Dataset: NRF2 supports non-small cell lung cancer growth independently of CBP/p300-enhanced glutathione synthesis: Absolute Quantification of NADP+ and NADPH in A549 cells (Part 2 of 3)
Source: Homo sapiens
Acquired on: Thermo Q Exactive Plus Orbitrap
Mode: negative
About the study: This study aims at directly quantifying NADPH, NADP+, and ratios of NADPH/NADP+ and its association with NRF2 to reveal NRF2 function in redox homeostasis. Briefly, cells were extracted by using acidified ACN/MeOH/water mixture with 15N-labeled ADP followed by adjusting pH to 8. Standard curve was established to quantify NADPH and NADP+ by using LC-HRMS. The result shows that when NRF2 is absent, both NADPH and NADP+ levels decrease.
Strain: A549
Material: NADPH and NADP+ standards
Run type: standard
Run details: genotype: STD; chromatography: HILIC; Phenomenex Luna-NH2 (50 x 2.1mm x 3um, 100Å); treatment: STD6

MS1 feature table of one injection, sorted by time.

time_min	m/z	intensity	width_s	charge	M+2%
3.68	160.893	3.9e4	8	-	-
3.68	350.861	5.7e5	8	1	-
3.68	196.910	1.9e5	8	-	-
3.68	197.903	8.1e4	8	-	-
3.69	177.895	3.0e5	8	-	-
3.69	97.932	1.4e5	8	-	-
3.69	134.895	7.1e4	8	-	-
3.69	446.849	2.7e4	7	-	-
3.69	175.043	8.8e5	4	-	-
3.69	177.903	5.0e5	4	-	-
3.69	100.926	3.2e5	3	1	-
3.69	141.012	3.0e5	9	-	-
3.69	194.898	1.2e5	8	-	-
3.69	118.933	7.7e4	8	-	-
3.69	178.903	6.8e4	8	-	-
3.69	172.080	3.2e4	5	-	-
3.70	352.857	9.9e4	12	-	-
3.70	101.924	8.1e4	8	-	-
3.70	116.924	5.8e4	7	-	-
3.70	73.030	4.2e5	6	-	-
3.70	220.960	3.2e4	21	-	-
3.71	93.035	1.2e5	19	-	-
3.71	194.898	9.3e4	2	-	-
3.71	368.871	5.2e4	8	-	-
3.71	141.012	3.1e5	8	-	-
3.71	172.966	7.2e4	5	-	-
3.71	116.933	4.5e4	2	-	-
3.71	276.942	2.6e4	4	-	-
3.72	217.027	3.5e4	5	-	-
3.73	172.965	7.4e4	11	-	-
3.74	94.981	1.1e6	3	-	-
3.74	181.014	3.8e5	25	-	-
3.74	195.030	1.5e5	18	1	-
3.74	175.043	9.0e5	6	-	-
3.75	76.970	3.4e5	3	-	-
3.75	172.952	6.9e4	2	-	-
3.75	172.081	3.0e4	3	-	-
3.79	73.030	3.9e5	1	-	-
3.79	142.020	1.5e6	2	-	-
3.79	99.007	2.5e5	42	-	-
3.79	172.966	7.9e4	16	-	-
3.79	232.937	3.2e4	24	-	-
3.80	173.962	3.9e4	10	-	-
3.80	216.983	3.9e4	7	-	-
3.80	94.981	1.1e6	3	-	-
3.81	141.013	3.0e5	8	-	-
3.81	156.944	1.3e6	11	-	-
3.82	73.030	4.2e5	3	-	-
3.83	142.020	1.6e6	3	-	-
3.83	76.970	3.4e5	5	-	-
3.83	141.012	3.0e5	11	-	-
3.83	172.950	9.0e4	14	-	-
3.83	172.968	3.6e4	2	-	-
3.83	172.081	2.7e4	5	-	-
3.83	61.988	1.2e6	5	-	-
3.84	175.043	8.6e5	3	-	-
3.84	76.970	3.0e5	2	-	-
3.84	154.959	2.7e4	4	-	-
3.86	156.944	1.1e6	2	-	-
3.86	61.021	6.6e4	6	-	-
3.87	116.929	5.9e5	3	-	-
3.87	76.970	2.8e5	2	-	-
3.89	143.021	3.0e5	4	-	-
3.89	217.023	3.7e4	23	-	-
3.89	216.979	2.8e4	3	-	-
3.89	142.020	1.5e6	2	-	-
3.89	73.030	4.0e5	4	-	-
3.91	156.057	3.6e5	293	-	-
3.91	137.025	3.7e4	27	-	-
3.92	116.929	5.3e5	17	-	-
3.93	73.030	4.0e5	3	-	-
3.93	142.020	1.5e6	3	-	-
3.93	141.012	2.8e5	4	-	-
3.93	191.020	1.7e5	4	-	-
3.94	216.980	2.9e4	10	-	-
3.95	156.944	1.3e6	5	-	-
3.95	232.967	2.9e4	47	-	-
3.95	370.869	2.8e5	214	1	-
3.96	61.988	1.2e6	11	-	-
3.96	434.932	3.0e4	2	-	-
3.97	203.056	5.6e4	8	-	-
3.98	172.966	7.6e4	8	-	-
3.98	174.955	9.0e5	442	-	-
3.98	189.041	1.3e5	5	1	-
3.98	68.996	1.2e5	6	-	-
3.99	141.012	2.7e5	8	-	-
3.99	141.013	2.8e5	4	-	-
3.99	172.951	8.6e4	5	-	-
4.00	73.030	4.2e5	5	-	-
4.01	156.944	1.3e6	5	-	-
4.01	157.951	3.3e4	24	-	-
4.01	172.950	8.9e4	6	-	-
4.01	172.952	7.2e4	1	-	-
4.02	94.981	1.2e6	5	-	-
4.02	76.970	3.2e5	5	-	-
4.04	94.981	1.1e6	4	-	-
4.04	175.025	1.2e5	3	-	-
4.04	172.966	8.4e4	7	-	-
4.04	141.033	2.8e4	10	-	-
4.05	142.020	1.5e6	6	-	-
